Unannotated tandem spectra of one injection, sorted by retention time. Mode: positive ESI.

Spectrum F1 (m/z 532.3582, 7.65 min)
87.0478|17
108.0914|22
117.0950|29
175.1355|15
496.3313|100
496.8322|72
497.3290|23

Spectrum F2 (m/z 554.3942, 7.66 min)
87.0476|52
93.0746|44
99.0861|54
117.0939|75
175.1404|80
313.2786|69
389.2222|82
517.2906|49
525.3614|100
525.8581|62

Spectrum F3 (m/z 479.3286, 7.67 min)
133.1045|10
165.0951|25
187.0375|12
195.0353|13
215.1863|9
219.1444|8
327.1922|42
328.1951|16
395.2182|9
395.2587|100
396.2643|24
397.2721|8
461.3015|12

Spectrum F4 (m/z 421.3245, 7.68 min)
81.0744|5
95.0903|7
105.0763|6
107.0905|11
121.1048|7
133.1036|6
135.1186|9
137.0635|6
145.1074|10
159.1205|7
161.1353|6
165.0560|5
165.0949|100
166.0990|15
173.1375|11
175.1507|8
177.0932|6
179.1125|8
187.1553|8
189.1636|7
201.1662|10
203.1845|8
205.1272|20
231.1441|6

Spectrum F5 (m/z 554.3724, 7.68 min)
99.0826|28
117.0968|51
145.0900|54
313.2825|63
389.2170|43
447.2563|52
525.3511|100
525.8558|93
526.3612|47

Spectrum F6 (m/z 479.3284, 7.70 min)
121.1077|12
165.0946|48
175.1518|11
187.0398|16
215.1875|9
306.2774|13
327.1960|100
328.1991|23
395.2566|29
461.3053|13

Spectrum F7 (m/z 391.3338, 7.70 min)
95.0914|8
123.0479|100
124.0522|10
137.0637|18
149.0271|6
149.0639|32
163.0792|30
177.0963|7
331.2598|5
389.2534|7

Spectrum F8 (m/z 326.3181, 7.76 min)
62.0661|18
67.0587|6
79.0600|10
81.0753|21
83.0910|19
85.0693|4
93.0761|14
95.0903|36
97.0703|8
97.1061|25
107.0896|17
109.1050|17
111.1220|7
112.0805|4
121.1058|40
122.1086|7
123.1214|4
135.1206|38
149.1370|12
153.1330|7
177.1700|5
247.2473|9
265.2585|10
306.2833|7
308.2971|100
309.2832|77
310.2861|11

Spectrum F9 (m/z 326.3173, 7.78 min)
62.0671|16
67.0610|8
69.0755|20
79.0596|14
81.0751|21
83.0904|30
91.0596|4
93.0749|18
95.0906|32
97.0699|4
97.1061|16
107.0903|9
109.1049|16
111.1212|7
121.1058|33
123.1195|6
135.1218|18
149.1357|9
163.1531|4
247.2455|11
306.2840|5
308.2970|100
309.2831|57
310.2851|12

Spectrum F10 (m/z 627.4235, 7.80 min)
87.0502|33
108.0903|36
115.0790|32
117.0945|100
157.1247|49
175.1383|51
176.1428|20
186.1284|18
233.1767|22
235.1561|17
331.2116|22
335.1912|61
361.1850|23
389.2430|19
419.2242|25
477.2710|50
535.3079|32
593.3529|36
598.4011|60
598.9016|45
599.4081|25
624.0352|96
625.3937|19

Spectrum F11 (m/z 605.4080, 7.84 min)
81.0790|4
87.0473|5
103.0437|6
108.0908|5
115.0790|6
117.0946|10
157.1284|8
165.0946|100
166.1000|10
175.1373|11
245.1265|4
431.3919|12
459.2497|7
576.3834|7
576.8860|6
603.3299|6
603.3801|5
603.4315|5

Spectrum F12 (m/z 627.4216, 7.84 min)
99.0845|35
117.0955|47
165.1318|23
175.1384|39
233.1806|25
279.2335|21
335.1919|30
361.1781|22
389.2563|35
477.2713|32
487.3236|31
507.3062|21
535.3051|25
593.3400|26
598.4042|32
598.9039|41
624.0345|100
625.3149|29
625.3788|21
625.4116|23

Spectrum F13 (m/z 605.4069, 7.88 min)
103.0440|31
117.0918|33
133.0934|24
157.1253|29
165.0939|100
175.1399|29
245.1824|22
265.0471|24
339.2926|24
375.2043|22
491.2850|31
576.3955|51
602.3511|24
603.3207|21
603.3786|19
603.4247|27

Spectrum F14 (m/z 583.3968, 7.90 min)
117.0944|65
121.1073|32
140.0748|30
145.0917|63
175.1336|32
192.0675|26
331.1975|36
389.2216|47
447.2651|38
447.2948|33
481.2604|43
505.3334|26
528.0125|30
554.3862|100
554.8726|73

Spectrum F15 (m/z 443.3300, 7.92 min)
95.0900|5
149.1003|9
151.0797|100
152.0828|9
163.1157|4
165.0945|4
177.0955|11
191.1101|32
192.1128|6
205.1261|25
206.1297|5

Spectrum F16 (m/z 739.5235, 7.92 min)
86.1015|67
87.1048|4
108.0892|4
116.0753|35
120.0855|63
121.0876|7
175.1374|7
233.1693|25
234.1714|4
261.1639|21
263.1424|100
264.1453|15
346.2774|20
347.2805|4
364.2889|16
365.2885|5
431.3668|5
459.3607|100
460.3632|32
461.3627|5
477.3712|17
478.3735|6
624.4431|6
625.4423|4
737.4872|60
737.9913|46

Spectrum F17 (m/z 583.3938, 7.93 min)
87.0487|23
117.0620|21
117.0946|44
131.0755|31
140.0736|27
145.0912|29
175.1360|26
331.2049|29
339.2935|37
389.2209|37
447.2640|32
505.2957|18
554.3728|100
554.8726|59
555.3674|25
563.3441|22
581.4074|20

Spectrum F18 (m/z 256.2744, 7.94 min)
74.0655|24
88.0804|100
102.0959|55

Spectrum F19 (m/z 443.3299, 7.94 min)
81.0749|6
95.0909|8
109.1077|6
121.1029|5
123.0844|8
123.1222|6
135.1216|4
149.0995|12
151.0792|100
152.0837|13
165.0945|11
177.0956|4
189.0943|6
190.0914|8
191.1107|46
192.1144|5
203.1104|4
205.1259|30
206.1273|6
237.1861|4
443.3333|8

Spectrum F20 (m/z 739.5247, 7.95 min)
86.1012|10
116.0749|7
117.0954|6
120.0847|12
175.1365|4
263.1420|16
459.3586|15
477.3715|4
737.4863|100
737.9875|83

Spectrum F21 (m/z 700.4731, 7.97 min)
59.0548|16
89.0634|21
99.0848|22
103.0444|34
108.0909|17
115.0780|22
117.0956|100
133.0891|34
137.1094|17
157.1070|20
157.1286|47
175.1363|56
177.1175|14
186.1297|20
233.1764|22
291.2231|19
313.2014|27
331.2168|17
389.2577|15
429.2902|14
449.2451|18
507.2720|20
623.3648|14
653.4016|19
671.4424|25
671.9482|25
697.4979|14
698.0909|17

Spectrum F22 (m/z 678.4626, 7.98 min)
87.0484|14
103.0430|18
108.0897|25
115.0816|29
117.0954|100
131.0772|20
157.1101|17
157.1278|26
175.1362|39
215.1651|17
233.1815|28
291.2190|14
447.2927|16
463.2518|14
521.2920|22
579.3409|22
649.4217|25
675.4459|35
676.4293|20

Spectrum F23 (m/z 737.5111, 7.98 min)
86.1013|70
87.0495|34
116.0774|42
117.0950|60
120.0844|71
131.0736|21
144.0799|23
157.1104|37
175.1367|80
177.1162|18
195.1161|17
233.1781|60
261.1620|21
263.1421|100
349.1866|18
364.2881|18
389.2503|29
407.2151|21
447.2905|28
459.3611|91
460.3690|50
465.2646|23
495.8250|19
621.4214|20
639.3879|30
697.4252|26
698.4259|18
735.4818|36

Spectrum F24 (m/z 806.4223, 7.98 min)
117.0940|37
134.1002|34
175.1371|37
244.1392|30
262.1441|48
352.1036|29
410.1454|36
645.3266|60
661.4531|26
721.4739|40
722.0051|33
722.5015|25
796.9831|100
797.4942|35
797.9971|34
803.0094|30
803.4479|25
803.5259|73
804.0281|94
804.5290|35

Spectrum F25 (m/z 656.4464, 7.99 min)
87.0491|23
99.0857|26
103.0434|47
108.0891|19
117.0956|100
133.0895|23
137.1098|19
157.1273|50
175.1357|71
186.1254|16
233.1791|20
249.1358|12
255.1592|17
273.1840|10
291.2232|11
361.1890|29
371.2395|13
389.2511|25
419.2259|27
535.3263|11
593.3440|14
596.3931|14
620.4116|16
627.4239|33
627.9233|16
651.3972|14
653.3972|17
653.4994|11

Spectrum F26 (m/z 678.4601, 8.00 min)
89.0645|39
101.1002|30
103.0413|30
108.0915|40
115.0797|20
117.0936|88
157.1271|41
175.1369|100
186.1272|21
233.1784|47
313.2032|28
331.2147|39
347.1737|34
348.1777|19
405.2064|31
505.3298|26
521.2929|31
551.3401|19
609.3787|25
649.4396|44
675.4114|29
676.4587|21

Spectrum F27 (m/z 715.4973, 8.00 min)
87.0524|18
115.0794|21
117.0956|100
157.1221|16
175.1377|48
215.1524|15
233.1795|35
305.1584|15
306.2814|29
308.2981|24
363.1987|13
389.2482|15
421.2401|23
447.2911|29
537.3177|32
596.3776|15
712.4541|36
712.9494|13

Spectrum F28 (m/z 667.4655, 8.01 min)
99.0859|9
103.0427|36
108.0899|11
115.0822|15
117.0942|21
133.0887|18
137.1116|10
157.1253|17
175.1378|30
233.1771|9
291.2234|9
313.2065|12
329.1620|9
347.1698|28
405.2131|24
447.2934|9
463.2512|23
521.2927|21
522.3037|9
579.3389|33
580.3362|11
634.9163|11
637.3817|22
638.3716|10
664.4149|53
664.9171|12
665.4262|25
665.4945|100

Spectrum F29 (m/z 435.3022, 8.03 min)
95.0910|13
113.0043|83
151.0409|5
169.0296|100

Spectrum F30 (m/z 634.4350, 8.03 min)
87.0501|28
99.0839|27
103.0435|26
108.0910|60
115.0760|27
117.0951|100
137.1128|51
157.1093|32
157.1273|79
161.0819|24
175.1366|57
186.1252|20
215.1641|18
233.1767|43
337.2374|48
353.2349|40
375.2043|32
389.2513|28
433.2454|36
491.2830|19
505.3371|21
549.3221|19
577.0487|19
605.4090|42
605.9116|39
631.3281|24
631.4542|50
632.4611|39

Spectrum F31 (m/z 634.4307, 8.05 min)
87.0495|51
99.0842|29
103.0429|55
108.0910|32
115.0799|28
117.0954|100
157.1261|66
175.1351|56
176.1405|23
186.1271|23
233.1787|26
317.1609|26
347.2076|28
353.2369|31
371.2424|38
375.2009|29
389.2618|31
429.2874|25
433.2410|71
491.2832|34
549.3267|37
605.4100|72
605.9061|52
607.3599|25
631.4115|34
631.4514|68
632.4339|40
632.4720|56

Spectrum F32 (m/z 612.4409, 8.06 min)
87.0491|27
97.1025|16
99.0835|29
108.0907|44
115.0788|29
117.0962|51
157.1265|31
166.1318|25
175.1368|47
184.0751|18
233.1799|31
279.2388|27
552.6995|20
576.8937|15
583.3997|26
609.3389|100
609.4151|16
610.3394|67

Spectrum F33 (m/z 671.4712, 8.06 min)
99.0838|30
117.0939|100
133.0906|30
175.1361|55
177.1177|30
214.1475|44
228.1609|38
233.1786|35
313.2011|30
428.2716|28
634.4022|74
634.9164|33
667.9231|27

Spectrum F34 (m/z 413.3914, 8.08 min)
149.1002|100
150.1050|9
151.0788|41
152.0843|7
175.1171|12
177.0913|5
189.1298|41
190.1333|5
191.1110|13
203.1138|6
205.1225|6

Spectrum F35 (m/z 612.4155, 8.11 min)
107.0910|17
108.0893|19
109.1049|19
115.0785|24
117.0570|27
117.0959|59
157.1261|19
175.1367|37
186.1244|16
233.1825|19
255.1632|14
261.2233|24
277.2201|18
279.2340|100
297.2516|19
313.2023|18
371.2465|23
389.2169|32
447.2976|15
505.2908|15
505.3387|15
563.3401|17
583.3926|53
583.9006|38
584.4031|42
609.3370|79
610.3461|40

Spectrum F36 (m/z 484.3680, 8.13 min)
321.2793|100
322.2826|17
481.3307|6
481.3661|17
482.3668|9

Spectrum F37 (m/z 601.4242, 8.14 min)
117.0576|11
117.0955|11
175.1004|7
175.1349|4
319.1951|24
320.2017|7
325.2148|68
337.2073|100
338.2111|18
339.2143|5
355.2190|10
389.2175|7
447.2564|12
505.2989|12
563.3447|10
599.4225|12

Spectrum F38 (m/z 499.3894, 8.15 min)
208.0608|15
307.2644|19
337.2125|18
441.2142|24
479.3470|15
481.3322|70
482.3340|14
483.3431|49
496.3310|24
497.2799|96
497.3586|100

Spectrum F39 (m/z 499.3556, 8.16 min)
337.2160|24
441.2188|26
459.2775|12
481.3341|20
483.3441|14
496.3128|12
497.2805|100
497.3596|71

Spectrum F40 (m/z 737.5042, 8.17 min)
99.0861|36
115.0801|38
117.0946|99
132.1057|29
133.0897|33
157.1253|41
175.1379|100
177.1149|25
186.1323|28
233.1779|43
235.1217|26
305.1633|31
319.1422|25
371.2496|33
377.1800|34
389.2534|28
421.2378|25
461.3025|35
479.2773|28
493.2583|30
537.3327|40
551.3119|28
622.4132|26
640.4260|36
693.4553|27
712.4565|29
734.4515|32
735.4978|83

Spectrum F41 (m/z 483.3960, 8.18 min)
321.2794|16
331.2664|8
399.3267|17
400.3246|6
451.3612|6
480.3153|12
481.2581|7
481.3675|100

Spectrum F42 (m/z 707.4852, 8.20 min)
87.0491|27
99.0849|16
103.0425|20
108.0886|23
115.0777|17
117.0947|100
133.0901|22
157.1053|14
157.1277|25
175.1362|59
186.1293|30
233.1801|22
313.1998|22
331.2083|21
371.2428|13
389.2531|38
405.2129|19
447.2986|13
463.2574|15
521.2960|14
579.3354|16
637.3682|24
667.4209|13
678.9539|13
695.4151|21
704.4750|16
705.3918|17
705.4615|20

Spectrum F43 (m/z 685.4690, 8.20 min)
87.0487|42
99.0851|26
101.0947|17
103.0436|40
108.0913|55
117.0945|80
133.0905|18
137.1097|27
147.0709|22
157.1258|69
172.0953|20
175.1365|100
186.1288|36
233.1780|47
313.1977|46
361.1879|47
389.2561|28
419.2275|33
447.2906|37
477.2684|38
535.3105|42
536.3075|28
593.3519|25
651.3932|21
656.4435|29
656.9482|35
682.4885|26
683.4905|43

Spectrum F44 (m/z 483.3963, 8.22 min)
187.0406|8
321.2789|100
322.2820|23
323.2948|6
399.3236|7
451.3580|6
453.3723|24
454.3795|10
481.3310|46
481.3670|86

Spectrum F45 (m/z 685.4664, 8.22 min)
89.0644|19
99.0845|27
103.0448|19
108.0899|16
115.0807|39
117.0952|93
131.0757|16
157.1255|45
175.1355|100
186.1266|40
226.0391|29
233.1761|37
291.2224|18
389.2562|22
390.2594|15
391.2299|26
419.2315|48
447.2989|29
477.2733|27
505.3367|24
507.3175|25
535.3140|17
593.3500|27
651.3880|23
652.3910|14
656.4550|19
656.9488|34
683.4767|22

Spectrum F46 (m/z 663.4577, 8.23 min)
87.0484|26
99.0848|27
103.0436|27
108.0896|51
115.0792|19
117.0947|74
157.1257|43
175.1367|40
186.1287|22
215.1473|15
233.1747|22
255.1612|14
313.1996|11
331.2142|17
371.2434|12
375.2080|13
389.2578|16
433.2445|19
491.2843|17
523.4723|13
549.3228|20
607.3622|14
634.4329|24
634.9288|14
635.4308|12
660.4527|21
661.3634|16
661.4645|100

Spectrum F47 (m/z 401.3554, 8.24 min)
81.0749|6
95.0902|9
97.0693|67
107.0899|7
109.0691|100
109.1052|9
110.0721|6
119.0901|5
121.1049|9
123.0848|18
123.1199|6
133.1053|9
135.1205|10
137.1366|6
145.1054|8
147.1209|9
149.1366|9
159.1207|8
161.1363|8
163.1156|8
175.1517|7
177.1318|11
253.1961|6
271.2072|6
299.2398|16
365.3232|11
383.3330|29
384.3360|7

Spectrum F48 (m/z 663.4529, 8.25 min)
59.0560|20
87.0493|21
99.0847|29
103.0417|21
108.0897|27
117.0953|100
132.1045|18
157.1254|45
175.1361|72
186.1286|19
233.1793|34
317.1617|25
331.2128|24
375.1991|26
389.2544|37
433.2389|46
447.2969|31
463.2917|25
521.3274|22
523.4688|19
542.2617|21
549.3298|32
607.3698|29
634.4252|43
634.9300|40
660.4409|27
661.3661|18
661.4578|100

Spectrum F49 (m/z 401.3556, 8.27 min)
81.0748|8
95.0900|8
97.0694|63
98.0739|5
105.0743|5
107.0900|6
109.0691|100
109.1051|10
110.0732|8
119.0893|7
121.1053|9
123.0843|19
133.1053|8
135.1215|6
145.1062|6
147.1208|8
149.1367|8
159.1214|7
161.1365|8
163.1170|5
173.1359|5
177.1313|7
189.1670|5
271.2105|5
299.2404|13
365.3238|7
383.3332|20
384.3346|6

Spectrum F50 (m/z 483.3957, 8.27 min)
321.2786|8
481.2897|13
481.3658|100

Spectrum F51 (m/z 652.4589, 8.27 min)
87.0488|29
103.0440|43
108.0913|30
115.0786|33
117.0956|77
157.1273|43
161.0864|22
175.1361|36
176.1393|23
177.1202|23
219.1259|24
233.1792|44
259.2082|27
313.2008|22
375.2034|50
389.2523|34
433.2416|81
434.2520|36
491.2871|52
492.2872|27
549.3257|86
596.0686|36
607.3640|100
649.4088|38
649.4766|56
649.9226|34
650.4167|43
650.7383|32

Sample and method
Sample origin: Mus musculus
Instrument: impact
Extract: 50% methanol
Infection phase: post
Material: feces
Treatment: Trypanosoma cruzi infection (CL+Luc)
Latitude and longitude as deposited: 32.84 N, 117.26 W
Health: Chagas disease (infected)
Method: LC-MS C18 positive ESI, maXis Impact
Time: day 28 post-infection
Accession: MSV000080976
